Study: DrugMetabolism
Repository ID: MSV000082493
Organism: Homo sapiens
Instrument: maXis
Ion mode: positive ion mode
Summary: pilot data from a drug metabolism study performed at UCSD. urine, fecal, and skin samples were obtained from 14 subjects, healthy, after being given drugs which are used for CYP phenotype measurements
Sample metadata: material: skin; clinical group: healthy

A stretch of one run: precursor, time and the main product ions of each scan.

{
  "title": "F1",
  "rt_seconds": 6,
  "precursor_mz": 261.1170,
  "peaks": {"105.027": 0.65, "144.958": 0.58, "174.982": 0.40, "187.972": 0.80, "188.980": 0.53, "209.886": 0.65, "223.042": 1.00, "230.068": 0.75}
}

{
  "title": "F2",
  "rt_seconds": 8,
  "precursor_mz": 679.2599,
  "peaks": {"205.014": 0.04, "264.996": 0.04, "268.052": 0.06, "290.014": 0.04, "300.991": 0.04, "336.934": 0.04, "337.104": 0.49, "338.100": 0.06, "365.136": 1.00, "366.138": 0.30, "367.138": 0.05, "419.065": 0.03, "464.880": 0.03, "486.382": 0.04, "488.997": 0.04, "501.041": 0.04, "520.034": 0.05, "616.405": 0.04}
}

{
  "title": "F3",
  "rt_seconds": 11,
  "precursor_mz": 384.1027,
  "peaks": {"149.056": 0.53, "150.061": 0.25, "216.944": 0.23, "232.929": 0.18, "235.041": 0.15, "250.941": 0.20, "251.078": 0.21, "253.052": 0.16, "254.055": 0.14, "291.014": 0.13, "341.014": 0.40, "351.020": 0.51, "352.017": 0.16, "355.105": 0.37, "356.110": 0.21, "361.024": 0.13, "366.954": 0.10, "384.103": 1.00}
}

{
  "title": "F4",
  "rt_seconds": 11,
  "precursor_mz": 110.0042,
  "peaks": {"82.008": 0.59, "83.013": 0.06, "84.014": 0.04, "86.986": 0.77, "87.990": 0.07, "96.981": 0.14, "100.020": 0.20, "100.103": 0.05, "101.018": 0.05, "102.014": 0.05, "104.998": 0.58, "110.004": 1.00}
}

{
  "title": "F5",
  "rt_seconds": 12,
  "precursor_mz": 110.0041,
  "peaks": {"82.009": 1.00, "83.006": 0.14, "84.004": 0.07, "86.987": 1.00, "87.987": 0.33, "96.984": 0.19, "97.980": 0.17, "100.021": 0.79, "101.020": 0.08, "104.998": 0.96, "105.999": 0.20, "107.013": 0.11, "110.004": 0.89}
}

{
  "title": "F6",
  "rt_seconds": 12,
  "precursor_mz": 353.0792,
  "peaks": {"80.940": 0.16, "90.971": 0.13, "112.887": 0.10, "150.013": 0.09, "158.965": 0.20, "173.037": 0.33, "203.052": 1.00, "204.053": 0.10, "216.923": 0.30, "218.927": 0.15, "219.028": 0.16, "226.959": 0.18, "244.860": 0.11, "248.968": 0.12, "284.857": 0.12, "288.932": 0.10, "318.015": 0.12, "353.080": 0.50}
}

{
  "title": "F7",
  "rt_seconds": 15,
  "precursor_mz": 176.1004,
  "peaks": {"113.066": 0.15, "115.083": 0.04, "116.066": 0.03, "128.019": 0.04, "130.092": 0.02, "134.018": 0.02, "135.009": 0.02, "137.026": 0.02, "140.015": 0.02, "141.034": 0.02, "141.064": 0.03, "158.090": 0.04, "159.074": 1.00, "160.078": 0.04, "161.079": 0.02, "164.029": 0.03, "165.003": 0.02, "176.099": 0.30}
}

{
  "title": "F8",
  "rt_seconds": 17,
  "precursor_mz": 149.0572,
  "peaks": {"77.024": 0.02, "84.039": 0.12, "85.024": 0.02, "85.040": 0.04, "102.052": 0.05, "103.051": 0.02, "105.029": 0.21, "106.049": 0.02, "107.049": 0.02, "115.861": 0.03, "119.010": 0.03, "120.007": 0.02, "123.022": 0.02, "130.045": 0.24, "130.090": 0.02, "131.038": 0.02, "149.056": 1.00}
}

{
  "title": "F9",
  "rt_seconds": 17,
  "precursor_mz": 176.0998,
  "peaks": {"87.038": 0.04, "91.001": 0.03, "112.026": 0.04, "112.074": 0.06, "113.051": 0.05, "113.065": 0.05, "116.069": 0.04, "119.015": 0.03, "128.998": 0.04, "129.014": 0.06, "131.051": 0.04, "139.013": 0.05, "142.992": 0.05, "159.074": 1.00, "160.081": 0.06, "165.007": 0.04, "168.993": 0.04, "176.098": 0.19}
}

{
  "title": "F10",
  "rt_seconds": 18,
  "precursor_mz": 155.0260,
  "peaks": {"91.033": 0.04, "92.007": 0.11, "101.013": 0.18, "105.028": 0.05, "109.063": 0.05, "110.063": 0.05, "114.020": 0.05, "119.015": 0.22, "120.022": 0.05, "128.020": 1.00, "128.046": 0.08, "128.982": 0.04, "129.010": 0.04, "132.019": 0.03, "133.045": 0.05, "141.026": 0.04, "146.992": 0.10, "155.027": 0.08}
}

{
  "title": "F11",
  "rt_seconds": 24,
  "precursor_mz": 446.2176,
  "peaks": {"86.090": 0.11, "87.094": 0.02, "132.098": 1.00, "133.103": 0.11, "149.056": 0.08, "152.052": 0.02, "162.069": 0.01, "198.071": 0.01, "284.072": 0.01, "291.101": 0.01, "323.205": 0.01, "364.032": 0.01}
}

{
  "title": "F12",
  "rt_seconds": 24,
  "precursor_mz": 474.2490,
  "peaks": {"86.090": 0.14, "87.100": 0.03, "117.047": 0.03, "127.034": 0.03, "132.098": 1.00, "133.102": 0.09, "163.073": 0.31, "164.077": 0.04, "164.918": 0.03, "215.058": 0.04, "233.076": 0.04, "240.000": 0.04, "311.943": 0.03, "335.080": 0.04, "337.107": 0.09, "337.996": 0.03, "338.110": 0.05, "436.203": 0.03}
}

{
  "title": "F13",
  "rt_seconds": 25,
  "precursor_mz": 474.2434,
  "peaks": {"86.090": 0.11, "132.098": 1.00, "133.098": 0.05, "148.062": 0.03, "157.039": 0.03, "159.023": 0.04, "163.070": 0.32, "228.125": 0.04, "229.045": 0.04, "255.083": 0.03, "270.110": 0.03, "272.085": 0.04, "283.146": 0.04, "314.000": 0.04, "362.965": 0.04, "365.142": 0.08, "385.234": 0.03, "393.025": 0.03}
}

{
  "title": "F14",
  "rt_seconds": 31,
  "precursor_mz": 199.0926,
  "peaks": {"130.994": 0.07, "138.061": 0.08, "139.024": 0.08, "147.025": 0.07, "152.035": 0.04, "156.029": 0.09, "163.038": 0.06, "168.012": 0.05, "168.073": 0.05, "173.011": 0.12, "175.036": 0.05, "181.154": 0.07, "183.067": 0.06, "183.080": 0.07, "192.976": 0.08, "197.038": 0.04, "197.073": 0.05, "199.093": 1.00}
}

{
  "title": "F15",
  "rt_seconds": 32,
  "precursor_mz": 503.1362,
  "peaks": {"129.050": 0.05, "187.160": 0.05, "190.108": 0.06, "209.115": 0.05, "211.020": 0.07, "240.912": 0.06, "328.997": 0.05, "329.268": 0.07, "337.090": 0.06, "339.999": 0.06, "341.079": 0.13, "343.081": 0.07, "345.029": 0.06, "374.033": 0.07, "375.014": 0.06, "381.100": 0.06, "445.058": 0.06, "503.139": 1.00}
}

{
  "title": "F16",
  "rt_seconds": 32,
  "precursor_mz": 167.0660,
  "peaks": {"84.953": 0.16, "103.047": 0.08, "109.020": 0.06, "114.039": 0.07, "120.037": 0.09, "120.075": 1.00, "121.080": 0.11, "123.040": 0.06, "125.983": 0.06, "126.026": 0.06, "128.060": 0.07, "131.005": 0.07, "143.991": 0.04, "145.030": 0.07, "149.035": 0.05, "151.034": 0.09, "160.986": 0.08, "167.065": 0.45}
}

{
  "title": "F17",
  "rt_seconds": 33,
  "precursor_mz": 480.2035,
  "peaks": {"85.021": 0.04, "120.075": 0.12, "121.082": 0.06, "122.080": 0.04, "127.029": 0.04, "149.057": 0.04, "166.082": 1.00, "167.088": 0.13, "172.971": 0.05, "233.075": 0.07, "243.133": 0.04, "287.068": 0.05, "292.976": 0.04, "304.947": 0.04, "337.107": 0.18, "364.096": 0.04, "390.094": 0.04, "391.120": 0.05}
}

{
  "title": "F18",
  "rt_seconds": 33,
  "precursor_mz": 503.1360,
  "peaks": {"142.959": 0.06, "165.048": 0.07, "188.063": 0.08, "191.031": 0.07, "233.085": 0.11, "269.067": 0.07, "309.024": 0.09, "313.170": 0.07, "315.013": 0.06, "340.073": 0.14, "341.085": 0.27, "368.064": 0.07, "382.861": 0.07, "385.230": 0.06, "402.953": 0.07, "444.951": 0.10, "500.889": 0.06, "503.138": 1.00}
}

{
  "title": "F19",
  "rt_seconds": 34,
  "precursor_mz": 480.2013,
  "peaks": {"120.077": 0.20, "145.044": 0.04, "149.061": 0.04, "155.001": 0.03, "166.084": 1.00, "167.085": 0.09, "168.086": 0.06, "175.056": 0.04, "223.062": 0.03, "233.082": 0.06, "257.042": 0.03, "258.139": 0.04, "273.050": 0.05, "320.933": 0.04, "337.101": 0.10, "342.014": 0.04, "364.879": 0.03, "420.962": 0.03}
}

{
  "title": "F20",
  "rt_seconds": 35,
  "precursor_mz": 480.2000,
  "peaks": {"120.077": 0.26, "123.073": 0.02, "131.040": 0.03, "149.064": 0.03, "163.070": 0.04, "166.084": 1.00, "167.047": 0.03, "167.085": 0.08, "193.051": 0.02, "259.211": 0.02, "277.201": 0.02, "315.009": 0.03, "331.974": 0.03, "337.102": 0.17, "338.105": 0.03, "341.034": 0.02, "353.084": 0.03, "368.051": 0.03}
}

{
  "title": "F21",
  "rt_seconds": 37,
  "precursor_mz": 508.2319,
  "peaks": {"120.074": 0.19, "122.082": 0.05, "131.045": 0.05, "145.049": 0.07, "163.067": 0.05, "166.085": 1.00, "167.085": 0.14, "187.034": 0.05, "239.127": 0.05, "242.955": 0.05, "295.144": 0.07, "337.101": 0.13, "338.105": 0.10, "357.010": 0.09, "365.140": 0.06, "392.843": 0.06, "448.047": 0.07, "473.948": 0.05}
}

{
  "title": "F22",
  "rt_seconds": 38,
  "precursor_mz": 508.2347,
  "peaks": {"120.075": 0.39, "138.053": 0.11, "163.074": 0.18, "164.917": 0.09, "166.083": 0.57, "167.088": 0.15, "188.072": 0.13, "210.044": 0.10, "319.993": 0.14, "337.105": 1.00, "338.108": 0.18, "347.018": 0.10, "365.139": 0.15, "366.135": 0.15, "390.032": 0.11, "393.123": 0.10, "419.114": 0.09, "449.127": 0.10}
}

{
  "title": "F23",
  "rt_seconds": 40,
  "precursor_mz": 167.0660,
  "peaks": {"84.954": 0.01, "103.046": 0.01, "107.045": 0.01, "120.077": 1.00, "121.080": 0.14, "131.047": 0.03, "149.059": 0.06, "167.066": 0.07}
}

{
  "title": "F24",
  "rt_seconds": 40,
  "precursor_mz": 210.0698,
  "peaks": {"105.028": 0.13, "119.092": 0.10, "149.055": 1.00, "150.060": 0.17, "181.025": 0.09, "181.094": 0.08, "183.114": 0.10, "184.149": 0.13, "191.025": 0.07, "191.078": 0.26, "191.107": 0.09, "192.097": 0.10, "193.001": 0.06}
}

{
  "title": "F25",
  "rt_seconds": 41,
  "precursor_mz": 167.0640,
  "peaks": {"103.056": 0.02, "105.027": 0.01, "107.041": 0.02, "120.049": 0.01, "120.076": 1.00, "121.079": 0.11, "125.984": 0.02, "145.013": 0.01, "147.043": 0.01, "149.058": 0.05, "161.029": 0.01, "167.066": 0.17}
}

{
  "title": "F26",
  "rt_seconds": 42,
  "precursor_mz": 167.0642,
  "peaks": {"105.028": 0.04, "107.052": 0.06, "109.024": 0.04, "110.020": 0.04, "120.076": 1.00, "121.080": 0.17, "125.018": 0.04, "141.055": 0.03, "150.054": 0.03, "162.004": 0.05, "167.066": 0.42}
}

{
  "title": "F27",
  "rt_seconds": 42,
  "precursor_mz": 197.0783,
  "peaks": {"105.062": 0.07, "137.055": 0.08, "141.061": 0.09, "154.923": 0.04, "154.964": 0.04, "165.054": 0.12, "172.942": 0.06, "172.965": 0.06, "174.965": 0.06, "177.082": 0.07, "179.004": 0.05, "179.107": 0.04, "184.074": 0.07, "189.041": 0.08, "197.078": 1.00}
}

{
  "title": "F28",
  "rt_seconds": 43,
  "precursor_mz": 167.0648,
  "peaks": {"84.952": 0.06, "105.029": 0.15, "120.079": 0.05, "121.076": 0.06, "125.057": 0.06, "131.047": 0.06, "132.019": 0.08, "143.073": 0.07, "149.057": 0.09, "150.021": 0.06, "152.039": 0.05, "155.986": 0.06, "160.014": 0.05, "160.997": 0.08, "162.008": 0.06, "167.065": 1.00}
}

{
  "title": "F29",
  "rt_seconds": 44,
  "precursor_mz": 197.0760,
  "peaks": {"98.975": 0.04, "126.042": 0.06, "132.044": 0.06, "137.053": 0.07, "153.053": 0.04, "154.930": 0.05, "165.052": 0.21, "166.058": 0.09, "170.961": 0.04, "176.009": 0.04, "181.083": 0.04, "197.078": 1.00}
}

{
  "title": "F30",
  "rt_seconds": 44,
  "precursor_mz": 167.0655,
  "peaks": {"84.954": 0.17, "99.040": 0.06, "102.965": 0.06, "109.061": 0.05, "120.076": 0.20, "125.981": 0.09, "130.014": 0.09, "140.981": 0.06, "144.025": 0.08, "167.065": 1.00}
}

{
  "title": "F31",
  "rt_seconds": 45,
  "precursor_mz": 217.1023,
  "peaks": {"85.020": 0.08, "86.092": 0.05, "106.004": 0.07, "128.101": 0.08, "132.099": 0.10, "135.047": 0.08, "138.964": 0.08, "157.089": 0.06, "169.014": 0.09, "170.116": 0.07, "192.991": 0.06, "193.046": 0.08, "195.053": 0.08, "198.082": 0.06, "205.054": 0.08, "209.057": 0.06, "215.022": 0.05, "217.102": 1.00}
}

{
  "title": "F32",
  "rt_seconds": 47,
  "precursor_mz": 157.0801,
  "peaks": {"81.029": 0.04, "85.023": 0.07, "87.038": 0.05, "97.062": 0.05, "99.036": 0.12, "106.989": 0.10, "112.071": 0.05, "114.089": 0.05, "123.076": 0.04, "125.000": 0.07, "134.981": 0.06, "145.027": 0.07, "150.964": 0.04, "157.080": 1.00}
}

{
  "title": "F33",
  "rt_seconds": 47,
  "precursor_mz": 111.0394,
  "peaks": {"98.507": 0.16, "99.008": 0.05, "109.511": 0.08, "111.039": 1.00}
}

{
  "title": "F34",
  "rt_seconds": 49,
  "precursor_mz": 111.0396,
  "peaks": {"96.003": 0.05, "98.507": 0.08, "111.039": 1.00}
}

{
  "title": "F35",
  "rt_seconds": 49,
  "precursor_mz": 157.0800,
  "peaks": {"75.003": 0.07, "99.037": 0.06, "113.054": 0.04, "129.056": 0.07, "138.092": 0.07, "140.037": 0.10, "141.051": 0.05, "143.032": 0.07, "157.080": 1.00}
}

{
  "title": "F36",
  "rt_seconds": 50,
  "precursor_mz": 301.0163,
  "peaks": {"80.941": 0.06, "158.083": 0.07, "159.075": 0.05, "183.032": 0.06, "185.075": 0.06, "186.089": 0.33, "198.111": 0.05, "204.023": 0.07, "218.995": 0.07, "221.056": 1.00, "222.060": 0.16, "223.057": 0.20, "226.053": 0.06, "240.119": 0.06, "271.068": 0.08, "277.028": 0.06, "299.168": 0.10, "301.018": 0.08}
}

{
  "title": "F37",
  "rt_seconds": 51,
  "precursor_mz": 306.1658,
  "peaks": {"84.038": 0.08, "86.091": 0.21, "110.066": 0.07, "132.097": 0.27, "147.075": 0.33, "175.068": 1.00, "176.076": 0.07, "185.080": 0.08, "187.086": 0.09, "197.071": 0.07, "201.126": 0.12, "219.132": 0.29, "220.135": 0.08, "229.117": 0.08, "239.005": 0.10, "244.092": 0.08, "288.156": 0.16, "306.165": 0.42}
}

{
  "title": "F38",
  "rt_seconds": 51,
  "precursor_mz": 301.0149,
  "peaks": {"157.081": 0.09, "158.089": 0.04, "167.138": 0.05, "185.049": 0.05, "185.081": 0.11, "186.086": 0.22, "187.089": 0.06, "202.115": 0.07, "204.029": 0.08, "211.098": 0.04, "219.044": 0.04, "221.058": 1.00, "222.062": 0.14, "223.055": 0.13, "224.063": 0.06, "235.166": 0.05, "262.998": 0.05, "271.055": 0.05}
}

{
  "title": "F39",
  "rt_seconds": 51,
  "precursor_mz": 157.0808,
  "peaks": {"102.028": 0.05, "106.985": 0.10, "111.108": 0.04, "113.126": 0.03, "115.963": 0.06, "117.052": 0.05, "128.947": 0.04, "137.021": 0.04, "138.073": 0.07, "139.095": 0.06, "145.026": 0.06, "157.080": 1.00}
}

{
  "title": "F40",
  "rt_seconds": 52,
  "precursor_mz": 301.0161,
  "peaks": {"157.074": 0.05, "163.089": 0.06, "164.075": 0.03, "169.059": 0.04, "185.084": 0.11, "186.087": 0.29, "201.084": 0.04, "202.101": 0.07, "221.057": 1.00, "222.054": 0.10, "223.057": 0.23, "235.915": 0.04, "237.028": 0.03, "254.047": 0.05, "254.099": 0.04, "256.085": 0.04, "273.054": 0.03, "301.019": 0.14}
}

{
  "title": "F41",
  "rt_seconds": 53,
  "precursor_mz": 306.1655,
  "peaks": {"86.090": 0.22, "87.095": 0.06, "129.061": 0.06, "130.048": 0.06, "132.099": 0.21, "147.072": 0.52, "147.097": 0.04, "148.079": 0.06, "175.069": 1.00, "176.072": 0.06, "187.145": 0.05, "201.124": 0.04, "219.131": 0.44, "234.066": 0.05, "262.106": 0.05, "288.152": 0.25, "289.158": 0.10, "306.164": 0.27}
}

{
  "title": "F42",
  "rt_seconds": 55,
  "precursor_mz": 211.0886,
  "peaks": {"90.056": 0.04, "93.064": 0.05, "105.030": 0.20, "133.088": 0.03, "149.056": 1.00, "150.066": 0.05, "153.070": 0.04, "161.065": 0.04, "169.017": 0.09, "179.069": 0.05, "187.026": 0.06, "190.051": 0.06, "192.034": 0.03, "195.063": 0.03, "197.010": 0.05, "209.039": 0.04, "211.092": 0.15}
}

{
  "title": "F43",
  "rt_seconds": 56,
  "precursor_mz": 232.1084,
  "peaks": {"97.060": 0.29, "110.075": 0.22, "136.909": 0.41, "139.037": 0.21, "144.949": 0.20, "154.044": 0.44, "159.060": 0.20, "173.062": 0.31, "187.036": 0.27, "188.093": 0.38, "188.121": 0.35, "193.054": 0.24, "197.001": 0.20, "197.102": 0.35, "215.090": 0.26, "218.075": 0.40, "225.065": 0.47, "232.106": 1.00}
}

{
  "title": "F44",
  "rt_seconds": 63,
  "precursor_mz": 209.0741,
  "peaks": {"106.035": 0.07, "149.056": 0.18, "151.012": 0.10, "159.045": 0.09, "163.108": 0.06, "178.019": 0.07, "182.042": 0.12, "185.073": 0.07, "191.019": 0.07, "191.139": 0.15, "209.078": 1.00}
}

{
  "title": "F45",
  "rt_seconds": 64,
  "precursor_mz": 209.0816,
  "peaks": {"105.027": 0.29, "111.080": 0.16, "123.072": 0.10, "149.018": 0.15, "149.056": 1.00, "180.060": 0.17, "190.048": 0.08}
}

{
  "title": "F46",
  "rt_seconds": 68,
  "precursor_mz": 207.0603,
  "peaks": {"87.039": 0.06, "105.027": 0.06, "135.077": 0.06, "136.021": 0.09, "151.069": 0.06, "160.054": 0.17, "160.120": 0.05, "162.080": 0.06, "165.044": 0.05, "171.088": 0.06, "184.951": 0.05, "195.050": 0.07, "207.061": 1.00}
}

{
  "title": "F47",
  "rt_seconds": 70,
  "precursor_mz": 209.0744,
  "peaks": {"105.024": 0.06, "149.057": 0.38, "152.043": 0.05, "153.049": 0.03, "167.032": 0.03, "172.064": 0.03, "178.045": 0.04, "187.003": 0.05, "189.030": 0.04, "193.030": 0.05, "207.049": 0.05, "209.076": 1.00}
}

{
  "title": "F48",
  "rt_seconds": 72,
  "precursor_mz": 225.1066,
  "peaks": {"90.941": 0.07, "97.022": 0.10, "105.016": 0.08, "136.925": 0.07, "146.080": 0.08, "161.069": 0.08, "163.901": 0.11, "166.133": 0.10, "177.974": 0.05, "179.062": 0.06, "182.128": 0.08, "185.004": 0.08, "190.993": 0.05, "206.077": 0.12, "207.063": 0.06, "208.094": 0.08, "223.050": 0.10, "225.106": 1.00}
}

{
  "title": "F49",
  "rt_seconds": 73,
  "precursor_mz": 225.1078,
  "peaks": {"105.029": 0.07, "121.081": 0.10, "129.048": 0.10, "140.991": 0.09, "145.013": 0.06, "160.104": 0.07, "163.075": 0.08, "177.040": 0.11, "206.075": 0.14, "206.112": 0.07, "207.136": 0.10, "208.054": 0.08, "209.082": 0.06, "209.149": 0.07, "218.998": 0.09, "221.032": 0.06, "223.096": 0.07, "225.109": 1.00}
}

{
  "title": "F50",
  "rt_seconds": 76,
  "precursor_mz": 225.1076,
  "peaks": {"109.099": 0.08, "113.967": 0.06, "137.095": 0.05, "145.032": 0.08, "150.026": 0.05, "153.053": 0.08, "159.046": 0.04, "161.938": 0.08, "166.071": 0.06, "167.067": 0.21, "176.114": 0.06, "178.061": 0.07, "182.964": 0.05, "197.072": 0.05, "206.076": 0.16, "209.153": 0.06, "222.057": 0.05, "225.110": 1.00}
}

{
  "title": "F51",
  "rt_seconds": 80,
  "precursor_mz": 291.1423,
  "peaks": {"142.049": 0.08, "161.037": 0.13, "161.056": 0.11, "165.053": 0.05, "178.994": 0.08, "179.073": 0.08, "207.063": 0.05, "219.048": 0.07, "239.884": 0.07, "261.064": 0.05, "273.094": 0.06, "291.141": 1.00}
}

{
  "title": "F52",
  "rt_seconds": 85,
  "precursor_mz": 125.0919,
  "peaks": {"83.043": 0.09, "84.954": 0.09, "106.955": 0.07, "107.082": 0.35, "108.916": 0.05, "125.091": 1.00}
}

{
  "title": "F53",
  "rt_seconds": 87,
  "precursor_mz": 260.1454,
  "peaks": {"84.034": 0.06, "86.092": 0.13, "125.019": 0.07, "125.094": 0.08, "130.043": 0.06, "132.098": 0.11, "143.101": 0.33, "162.077": 0.13, "170.963": 0.12, "171.083": 0.49, "176.984": 0.09, "180.087": 1.00, "198.151": 0.11, "213.040": 0.06, "238.152": 0.12, "242.175": 0.12}
}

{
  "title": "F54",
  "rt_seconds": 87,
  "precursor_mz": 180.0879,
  "peaks": {"93.064": 0.04, "95.086": 0.05, "98.981": 0.05, "99.074": 0.04, "118.129": 0.06, "121.060": 0.03, "138.043": 0.04, "138.993": 0.04, "143.098": 0.05, "151.072": 0.04, "159.063": 0.08, "161.066": 0.05, "171.084": 1.00, "180.090": 0.61}
}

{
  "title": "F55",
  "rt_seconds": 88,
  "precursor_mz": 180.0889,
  "peaks": {"86.090": 0.06, "97.099": 0.06, "105.038": 0.07, "118.043": 0.05, "124.046": 0.06, "142.975": 0.05, "143.105": 0.15, "144.060": 0.11, "157.068": 0.06, "159.081": 0.06, "160.994": 0.06, "161.054": 0.11, "162.080": 0.24, "170.030": 0.05, "171.083": 0.81, "173.076": 0.04, "174.900": 0.07, "180.088": 1.00}
}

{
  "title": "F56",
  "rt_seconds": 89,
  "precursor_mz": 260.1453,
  "peaks": {"86.091": 0.09, "125.083": 0.05, "130.047": 0.08, "132.098": 0.15, "143.103": 0.48, "144.115": 0.07, "162.076": 0.08, "164.062": 0.06, "171.084": 0.25, "171.213": 0.06, "180.088": 1.00, "181.055": 0.05, "183.108": 0.09, "198.116": 0.05, "217.072": 0.07, "223.096": 0.05, "243.029": 0.15, "250.152": 0.06}
}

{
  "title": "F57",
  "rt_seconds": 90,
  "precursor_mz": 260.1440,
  "peaks": {"125.090": 0.09, "132.097": 0.07, "143.106": 0.12, "144.106": 0.05, "155.036": 0.08, "171.084": 0.52, "172.093": 0.05, "174.050": 0.04, "180.089": 1.00, "185.006": 0.04, "198.113": 0.04, "199.062": 0.05, "203.054": 0.04, "203.977": 0.06, "213.968": 0.04, "215.055": 0.04, "217.068": 0.18, "243.036": 0.04}
}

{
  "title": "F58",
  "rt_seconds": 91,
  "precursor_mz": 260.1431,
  "peaks": {"129.980": 0.07, "132.083": 0.13, "143.103": 0.24, "161.075": 0.07, "162.080": 0.17, "167.155": 0.11, "171.082": 0.49, "172.091": 0.10, "173.082": 0.08, "180.088": 1.00, "181.083": 0.09, "197.007": 0.07, "199.053": 0.08, "217.072": 0.07, "235.072": 0.08, "241.024": 0.07, "243.023": 0.19, "244.116": 0.12}
}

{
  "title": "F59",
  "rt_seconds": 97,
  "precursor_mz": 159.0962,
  "peaks": {"97.058": 0.18, "99.071": 0.06, "106.987": 0.09, "123.077": 0.11, "124.992": 0.05, "128.945": 0.07, "131.084": 0.06, "141.087": 1.00, "142.100": 0.07, "159.100": 0.07}
}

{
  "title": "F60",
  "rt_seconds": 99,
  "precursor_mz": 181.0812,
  "peaks": {"89.933": 0.02, "105.951": 0.02, "124.049": 0.02, "134.935": 0.02, "137.055": 0.03, "139.974": 0.02, "141.955": 0.02, "147.077": 0.03, "155.072": 0.03, "158.929": 0.02, "158.974": 0.03, "159.965": 0.05, "163.106": 0.03, "172.005": 0.02, "181.079": 1.00}
}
